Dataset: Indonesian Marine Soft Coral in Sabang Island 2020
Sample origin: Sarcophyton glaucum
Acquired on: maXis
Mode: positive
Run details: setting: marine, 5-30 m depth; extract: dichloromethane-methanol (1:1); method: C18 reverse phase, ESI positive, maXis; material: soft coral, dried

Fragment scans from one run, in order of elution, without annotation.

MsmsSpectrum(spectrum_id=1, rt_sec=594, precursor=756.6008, peakList=[(754.555,14),(753.553,27),(576.535,16),(558.522,22),(396.341,15),(300.279,15),(294.268,12),(277.258,23),(276.256,100),(259.228,17)])

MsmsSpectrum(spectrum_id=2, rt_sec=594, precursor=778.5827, peakList=[(778.584,100),(776.637,1),(776.538,1),(775.546,2),(639.534,2),(414.296,3),(355.058,1),(353.294,1),(350.297,2),(184.055,7)])

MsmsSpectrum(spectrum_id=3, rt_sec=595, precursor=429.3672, peakList=[(429.369,11),(427.203,13),(205.105,18),(191.088,19),(177.071,21),(175.093,12),(166.074,13),(165.071,100),(163.091,18),(149.074,16)])

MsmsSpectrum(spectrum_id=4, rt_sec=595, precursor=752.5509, peakList=[(752.548,89),(750.525,52),(749.520,100),(692.524,7),(689.555,11),(688.548,28),(558.526,9),(497.307,15),(300.277,6),(276.257,24)])

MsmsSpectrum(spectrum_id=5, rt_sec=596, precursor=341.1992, peakList=[(341.199,100),(339.181,7),(177.110,4),(157.081,3),(117.046,4),(109.045,3)])

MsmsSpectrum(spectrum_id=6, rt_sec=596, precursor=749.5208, peakList=[(749.521,100),(747.600,2),(746.578,4),(688.553,5),(498.308,5),(497.305,15),(493.275,7),(377.224,4),(313.265,2),(184.054,8)])

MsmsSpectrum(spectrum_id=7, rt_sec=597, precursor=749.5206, peakList=[(749.521,100),(747.568,1),(746.581,1),(498.309,5),(497.305,17),(494.279,2),(493.273,6),(314.267,1),(313.264,2),(184.054,2)])

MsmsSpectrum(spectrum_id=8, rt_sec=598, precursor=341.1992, peakList=[(341.199,100),(339.183,10),(213.145,5),(206.991,4),(161.109,4),(159.093,4),(133.075,6),(107.059,6),(93.043,4)])

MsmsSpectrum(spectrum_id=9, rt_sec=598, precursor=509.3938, peakList=[(509.394,100),(507.415,2),(507.300,3),(507.230,3),(341.201,6),(339.179,3),(283.250,2),(256.242,2),(237.097,2),(139.090,2)])

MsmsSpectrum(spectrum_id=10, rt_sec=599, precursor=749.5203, peakList=[(749.520,100),(747.578,3),(746.584,4),(498.306,6),(497.306,18),(494.283,3),(493.274,9),(378.224,2),(313.262,2),(184.055,6)])

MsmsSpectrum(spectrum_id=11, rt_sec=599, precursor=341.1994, peakList=[(341.199,100),(339.333,5),(339.183,13),(209.061,4),(161.109,4),(131.066,4),(119.060,7)])

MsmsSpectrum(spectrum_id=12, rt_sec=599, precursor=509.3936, peakList=[(509.391,100),(507.260,5),(341.198,9),(339.180,5),(283.253,7),(256.251,15),(191.130,4),(184.052,3),(121.076,4),(104.080,4)])

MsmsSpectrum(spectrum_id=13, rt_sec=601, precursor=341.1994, peakList=[(341.199,100),(339.183,13),(296.318,3),(222.169,3),(137.072,4),(135.088,4)])

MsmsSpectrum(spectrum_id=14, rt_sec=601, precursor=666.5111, peakList=[(666.510,100),(611.465,13),(603.517,11),(602.511,28),(560.498,13),(542.489,11),(438.296,31),(374.297,14),(355.218,9),(147.992,14)])

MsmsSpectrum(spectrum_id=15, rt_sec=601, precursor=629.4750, peakList=[(629.474,100),(627.535,12),(627.492,23),(626.535,19),(626.458,3),(543.441,3),(373.222,5),(371.214,5),(311.213,3),(85.000,5)])

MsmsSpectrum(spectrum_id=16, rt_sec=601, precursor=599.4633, peakList=[(599.463,100),(597.450,49),(596.469,8),(581.445,4),(347.243,4),(345.232,10),(344.216,8),(343.216,29),(342.208,3),(341.199,12)])

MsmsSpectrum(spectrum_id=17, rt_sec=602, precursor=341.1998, peakList=[(341.199,100),(339.180,12),(161.113,5),(157.081,6),(131.061,5),(125.037,4),(123.055,6),(109.078,5),(107.059,7)])

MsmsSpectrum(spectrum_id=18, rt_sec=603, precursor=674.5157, peakList=[(674.516,100),(671.488,17),(613.498,17),(612.489,14),(611.522,14),(611.467,30),(610.516,32),(422.300,36),(358.300,12),(355.216,23)])

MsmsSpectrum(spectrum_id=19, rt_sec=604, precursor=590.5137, peakList=[(587.461,33),(554.494,24),(337.168,100),(281.254,20),(280.252,76),(274.240,49),(257.213,47),(173.113,21),(159.096,23),(81.040,39)])

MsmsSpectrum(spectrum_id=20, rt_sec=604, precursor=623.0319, peakList=[(623.030,100),(558.016,29),(541.007,10),(540.003,79),(477.986,32),(475.989,16),(455.983,18),(415.967,10),(393.964,19),(262.239,14)])

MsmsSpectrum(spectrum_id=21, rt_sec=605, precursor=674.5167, peakList=[(674.517,100),(672.481,18),(671.484,33),(613.477,19),(611.464,19),(610.515,21),(422.302,35),(358.299,16),(355.213,18),(353.313,18)])

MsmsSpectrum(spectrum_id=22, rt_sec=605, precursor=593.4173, peakList=[(593.416,15),(591.472,1),(590.480,1),(341.200,1),(339.176,4),(338.171,23),(337.168,100),(280.251,1)])

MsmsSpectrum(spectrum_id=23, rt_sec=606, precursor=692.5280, peakList=[(692.526,100),(690.502,8),(689.502,11),(629.533,10),(628.529,24),(439.300,9),(438.295,27),(375.299,4),(374.295,12),(293.125,6)])

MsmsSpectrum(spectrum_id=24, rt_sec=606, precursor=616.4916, peakList=[(614.533,27),(614.471,49),(613.453,100),(559.412,23),(555.439,37),(540.004,41),(359.218,24),(315.184,25),(297.175,23),(262.239,29)])

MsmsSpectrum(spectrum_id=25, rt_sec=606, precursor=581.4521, peakList=[(581.452,100),(579.440,34),(578.443,9),(327.219,38),(326.207,16),(325.204,82),(323.187,17),(133.079,14),(107.060,7),(105.044,7)])

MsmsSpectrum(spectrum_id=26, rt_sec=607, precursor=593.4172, peakList=[(593.414,13),(591.482,3),(591.440,3),(590.478,5),(355.183,2),(341.201,6),(339.217,3),(339.178,3),(338.171,23),(337.168,100)])

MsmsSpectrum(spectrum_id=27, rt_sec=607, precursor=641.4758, peakList=[(641.476,100),(639.469,11),(638.534,12),(582.461,9),(581.452,19),(520.508,11),(502.494,12),(386.231,11),(385.228,46),(357.231,29)])

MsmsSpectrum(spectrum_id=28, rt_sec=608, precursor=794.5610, peakList=[(794.560,100),(734.537,8),(731.569,15),(730.562,24),(671.543,5),(670.538,8),(538.317,8),(478.295,7),(414.291,5),(184.055,38)])

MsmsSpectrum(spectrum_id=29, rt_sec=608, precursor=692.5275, peakList=[(692.527,100),(690.506,13),(689.502,16),(630.537,7),(629.530,7),(628.527,30),(439.305,5),(438.297,38),(374.297,17),(293.125,12)])

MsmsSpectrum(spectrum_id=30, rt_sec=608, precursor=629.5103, peakList=[(629.511,100),(627.537,9),(627.461,9),(626.534,18),(373.223,4),(371.212,4),(345.232,5),(323.189,2),(311.212,2),(85.000,3)])

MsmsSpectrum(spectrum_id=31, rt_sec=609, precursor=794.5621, peakList=[(794.560,100),(792.594,9),(734.543,13),(731.565,16),(730.561,28),(670.541,12),(538.318,8),(478.294,7),(414.292,10),(184.055,85)])

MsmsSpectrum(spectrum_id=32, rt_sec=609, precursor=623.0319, peakList=[(623.032,100),(558.014,25),(540.005,77),(477.985,30),(475.989,14),(455.982,14),(413.969,12),(393.963,19),(369.196,38),(331.944,11)])

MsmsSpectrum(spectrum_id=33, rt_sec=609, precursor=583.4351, peakList=[(583.435,100),(581.451,49),(580.641,4),(580.444,4),(331.216,3),(329.199,4),(328.227,4),(327.219,13),(326.211,6),(325.204,25)])

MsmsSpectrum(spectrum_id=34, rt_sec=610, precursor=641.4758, peakList=[(641.476,100),(639.540,32),(639.462,36),(638.537,49),(581.457,26),(576.497,39),(520.509,28),(502.493,24),(385.225,25),(264.256,26)])

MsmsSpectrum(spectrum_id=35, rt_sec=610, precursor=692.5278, peakList=[(692.528,100),(690.547,2),(689.506,3),(630.539,3),(629.530,13),(628.528,28),(439.299,7),(438.296,33),(375.299,3),(374.296,16)])

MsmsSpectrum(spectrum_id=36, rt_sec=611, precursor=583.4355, peakList=[(581.451,100),(580.638,5),(580.443,10),(328.223,7),(327.220,26),(327.182,5),(326.206,17),(325.203,93),(307.195,5),(107.059,5)])

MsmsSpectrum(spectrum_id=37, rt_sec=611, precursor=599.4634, peakList=[(599.463,100),(597.448,62),(596.480,10),(596.439,10),(539.444,14),(345.231,18),(344.219,11),(343.215,49),(342.202,7),(341.199,26)])

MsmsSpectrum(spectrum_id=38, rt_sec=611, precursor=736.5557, peakList=[(736.554,100),(676.531,8),(673.558,14),(672.555,30),(613.537,4),(612.537,6),(480.311,4),(469.307,5),(420.284,8),(356.282,6)])

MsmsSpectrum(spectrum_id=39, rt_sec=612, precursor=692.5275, peakList=[(692.526,100),(690.536,5),(689.522,5),(629.530,12),(628.527,28),(440.298,3),(439.300,9),(438.296,37),(375.296,4),(374.296,17)])

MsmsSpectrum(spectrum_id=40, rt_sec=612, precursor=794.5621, peakList=[(794.561,100),(792.601,37),(734.539,6),(731.568,16),(730.562,30),(672.553,5),(670.542,5),(474.313,5),(414.294,6),(184.054,35)])

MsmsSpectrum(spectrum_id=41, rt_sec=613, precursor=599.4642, peakList=[(599.464,77),(597.449,100),(596.470,12),(539.441,13),(345.230,8),(344.222,8),(343.215,38),(342.204,8),(341.200,24),(219.049,10)])

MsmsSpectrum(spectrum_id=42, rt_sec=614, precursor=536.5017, peakList=[(519.492,2),(518.489,3),(281.255,4),(280.251,18),(264.247,2),(263.243,21),(262.240,100),(256.250,4),(250.239,7),(94.037,3)])

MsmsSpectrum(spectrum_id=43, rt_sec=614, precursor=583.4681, peakList=[(583.468,80),(581.453,100),(580.632,3),(580.439,4),(329.235,3),(327.216,6),(326.207,9),(325.204,47),(262.239,4),(95.022,5)])

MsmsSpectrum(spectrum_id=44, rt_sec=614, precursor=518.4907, peakList=[(518.489,2),(515.355,2),(281.256,4),(280.251,22),(263.243,19),(262.240,100),(256.249,4),(250.239,11),(94.036,4),(81.041,2)])

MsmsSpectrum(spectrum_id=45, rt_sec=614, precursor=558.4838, peakList=[(558.484,100),(556.440,5),(555.435,6),(537.506,3),(305.234,2),(303.221,2),(303.186,2),(301.205,3),(121.075,2),(119.060,2)])

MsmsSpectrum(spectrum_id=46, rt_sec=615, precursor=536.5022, peakList=[(518.491,3),(281.254,4),(280.251,16),(264.246,2),(263.243,20),(262.240,100),(256.250,3),(250.239,6),(121.075,2),(94.038,3)])

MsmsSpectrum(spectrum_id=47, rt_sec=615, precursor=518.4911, peakList=[(515.351,8),(500.471,5),(280.253,22),(263.244,13),(262.240,100),(261.169,6),(256.253,4),(250.239,10),(94.037,4),(93.040,4)])

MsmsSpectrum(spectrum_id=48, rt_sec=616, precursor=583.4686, peakList=[(583.468,100),(581.453,61),(580.640,5),(580.442,9),(567.475,4),(525.425,4),(327.221,17),(326.206,6),(325.204,28),(324.194,4)])

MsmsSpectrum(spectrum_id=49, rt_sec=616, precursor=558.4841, peakList=[(558.481,100),(556.442,28),(555.437,29),(305.234,19),(303.218,28),(301.203,19),(299.192,8),(151.051,7),(135.095,9),(133.077,9)])

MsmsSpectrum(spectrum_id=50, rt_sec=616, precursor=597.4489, peakList=[(597.452,76),(595.436,100),(539.438,5),(537.428,9),(344.223,7),(343.216,29),(342.205,11),(341.199,43),(340.216,6),(339.220,13)])

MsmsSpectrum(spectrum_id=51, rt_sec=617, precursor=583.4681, peakList=[(583.467,100),(581.454,71),(580.440,12),(329.236,6),(328.223,4),(327.220,13),(327.180,3),(326.208,3),(325.204,26),(151.092,4)])

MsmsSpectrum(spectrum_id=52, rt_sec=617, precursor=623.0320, peakList=[(623.032,100),(621.507,11),(558.014,22),(541.009,10),(540.004,77),(477.984,32),(475.991,12),(455.984,18),(413.970,11),(393.965,21)])

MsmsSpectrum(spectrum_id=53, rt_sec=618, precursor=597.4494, peakList=[(597.448,23),(595.433,100),(537.428,2),(345.233,3),(343.213,8),(342.203,4),(341.201,16),(340.223,4),(339.217,6),(339.184,6)])

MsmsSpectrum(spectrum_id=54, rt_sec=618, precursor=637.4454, peakList=[(637.446,17),(635.515,21),(634.501,4),(579.438,6),(385.225,5),(383.207,6),(382.198,29),(381.196,100),(380.215,4),(321.174,13)])

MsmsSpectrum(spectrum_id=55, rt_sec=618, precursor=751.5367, peakList=[(751.535,100),(749.550,2),(583.472,3),(581.453,2),(498.308,4),(497.305,17),(496.295,2),(495.289,8),(475.332,2),(184.055,2)])

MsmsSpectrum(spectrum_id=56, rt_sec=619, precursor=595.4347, peakList=[(595.432,100),(593.456,12),(593.410,9),(537.427,10),(343.213,12),(342.206,11),(341.201,55),(339.221,23),(339.183,13),(337.166,16)])

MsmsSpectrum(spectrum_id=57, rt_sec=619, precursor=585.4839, peakList=[(585.482,88),(583.467,100),(583.346,3),(582.456,29),(329.235,9),(329.201,4),(328.222,6),(327.219,20),(326.211,5),(325.205,4)])

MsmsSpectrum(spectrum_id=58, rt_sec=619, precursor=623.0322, peakList=[(623.032,100),(621.494,15),(558.015,23),(541.008,12),(540.003,74),(477.983,27),(475.993,14),(455.981,14),(415.965,8),(393.962,15)])

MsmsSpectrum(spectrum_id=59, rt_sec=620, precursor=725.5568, peakList=[(725.556,100),(723.558,4),(723.511,2),(722.566,2),(594.511,2),(593.508,3),(471.320,2),(470.314,8),(469.309,41),(337.263,3)])

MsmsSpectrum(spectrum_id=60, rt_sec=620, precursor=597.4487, peakList=[(597.449,100),(595.436,33),(537.422,7),(345.234,4),(343.212,8),(342.203,16),(341.199,67),(339.220,9),(339.183,8),(309.207,14)])
